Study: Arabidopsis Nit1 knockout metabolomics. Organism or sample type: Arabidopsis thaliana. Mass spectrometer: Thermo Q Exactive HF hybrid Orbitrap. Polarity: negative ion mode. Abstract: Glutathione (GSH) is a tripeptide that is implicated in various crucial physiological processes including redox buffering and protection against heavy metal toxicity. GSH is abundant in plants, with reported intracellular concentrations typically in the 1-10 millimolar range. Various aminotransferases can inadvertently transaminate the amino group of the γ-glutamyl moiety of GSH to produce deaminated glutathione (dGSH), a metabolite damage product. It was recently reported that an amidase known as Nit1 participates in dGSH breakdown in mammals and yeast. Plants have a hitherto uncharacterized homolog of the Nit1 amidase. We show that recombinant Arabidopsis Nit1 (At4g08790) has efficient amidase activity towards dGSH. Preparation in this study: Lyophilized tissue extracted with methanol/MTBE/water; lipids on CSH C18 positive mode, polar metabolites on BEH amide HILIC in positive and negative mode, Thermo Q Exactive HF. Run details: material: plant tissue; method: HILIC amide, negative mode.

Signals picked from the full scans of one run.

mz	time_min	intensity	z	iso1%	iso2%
329.0154	6.65	3.4e5	-	-	-
170.8325	6.65	3.2e5	-	-	-
345.0831	6.66	2.2e6	1	19	-
259.0825	6.66	1.5e6	-	-	-
366.0964	6.66	3.4e5	-	-	-
221.0301	6.67	3.8e6	1	9	-
149.0446	6.67	1.6e6	-	-	-
214.9962	6.67	1.5e6	-	-	-
408.0789	6.67	7.8e5	-	-	-
347.0987	6.67	4.8e6	1	16	-
100.0028	6.67	4.1e6	1	2	-
72.9918	6.67	2.3e6	-	-	-
254.0155	6.67	1.8e6	-	-	-
255.8224	6.67	1.4e6	-	-	-
507.0998	6.67	1.2e6	-	-	-
257.8193	6.67	1.2e6	-	-	-
101.0232	6.67	1.1e6	-	-	-
540.1402	6.67	7.2e5	-	-	-
193.8151	6.67	6.6e5	-	-	-
132.8668	6.67	5.9e5	-	-	-
113.0233	6.67	4.5e5	-	-	-
124.0393	6.67	3.8e5	-	-	-
125.0233	6.67	3.7e5	-	-	-
426.2140	6.67	3.5e5	-	-	-
169.0169	6.67	3.5e5	-	-	-
378.1565	6.67	3.5e5	-	-	-
348.0576	6.68	3.0e6	1	14	-
480.1188	6.68	2.8e6	1	21	-
631.1529	6.68	2.6e6	1	31	-
108.0206	6.68	1.5e6	1	7	-
201.8016	6.68	1.5e6	-	-	-
71.2651	6.68	1.3e6	-	-	-
535.1465	6.68	1.1e6	1	28	-
445.9039	6.68	1.0e6	-	-	-
459.0787	6.68	8.8e5	1	24	-
241.0467	6.68	8.2e5	-	-	-
447.9006	6.68	8.0e5	1	18	-
71.2663	6.68	7.4e5	-	-	-
152.0105	6.68	7.4e5	-	-	-
203.0557	6.68	7.0e5	-	-	-
231.9315	6.68	6.2e5	-	-	-
143.0340	6.68	6.1e5	-	-	-
625.1421	6.68	6.0e5	1	30	-
263.0775	6.68	5.0e5	-	-	-
548.1783	6.68	4.8e5	1	28	-
537.1109	6.68	4.7e5	-	-	-
154.9977	6.68	3.2e5	-	-	-
108.0189	6.68	3.2e5	-	-	-
319.0309	6.68	3.2e5	-	-	-
227.1400	6.69	4.7e6	1	12	-
152.0014	6.69	8.6e5	-	-	-
499.2193	6.69	5.7e5	-	-	-
155.8647	6.69	5.7e5	-	-	-
444.1153	6.69	5.3e5	1	29	-
453.2139	6.69	3.6e5	-	-	-
153.8677	6.69	9.9e5	-	-	-
205.8393	6.69	7.4e5	-	-	-
207.8364	6.69	6.7e5	-	-	-
208.0645	6.69	5.4e5	-	-	-
134.8937	6.70	2.1e6	-	-	-
337.1046	6.70	1.2e6	-	-	-
108.9008	6.70	8.8e5	-	-	-
358.9947	6.70	5.2e5	-	-	-
321.0917	6.70	4.3e5	-	-	-
179.8397	6.70	3.4e5	-	-	-
110.8978	6.71	7.5e5	-	-	-
135.9199	6.71	4.0e5	-	-	-
124.9903	6.72	1.6e6	-	-	-
118.9296	6.72	5.8e5	-	-	-
159.0484	6.72	4.7e5	-	-	-
147.0654	6.72	4.0e5	-	-	-
141.0660	6.72	5.2e6	1	7	-
197.0662	6.72	5.0e6	1	6	2
91.0025	6.72	1.8e6	-	-	-
463.0494	6.73	1.2e6	1	19	-
219.0144	6.73	9.4e5	1	8	-
377.0450	6.73	6.2e5	-	-	-
118.9297	6.73	6.0e5	-	-	-
101.0232	6.73	4.9e5	-	-	-
170.0377	6.73	4.6e5	-	-	-
253.0022	6.74	5.3e5	1	13	4
327.1300	6.74	4.8e5	1	16	-
124.9903	6.75	2.9e6	1	2	4
203.0822	6.75	2.1e6	1	10	-
287.0442	6.75	1.1e6	1	15	9
128.9841	6.75	3.3e5	-	-	-
248.0331	6.76	4.8e6	1	11	7
233.0778	6.76	1.1e6	1	8	-
143.0453	6.76	6.1e5	-	-	-
415.9563	6.76	4.8e5	-	-	-
331.9947	6.76	4.2e5	1	5	-
739.2114	6.77	5.9e5	1	35	-
378.2038	6.77	5.5e5	1	18	-
453.2135	6.79	3.9e5	1	24	-
129.9618	6.80	2.3e6	-	-	-
130.9625	6.80	9.9e5	-	-	-
343.1071	6.81	6.7e5	1	15	-
339.1087	6.83	1.1e6	1	17	-
128.9862	6.83	1.1e6	-	-	-
377.0648	6.83	5.7e5	1	18	-
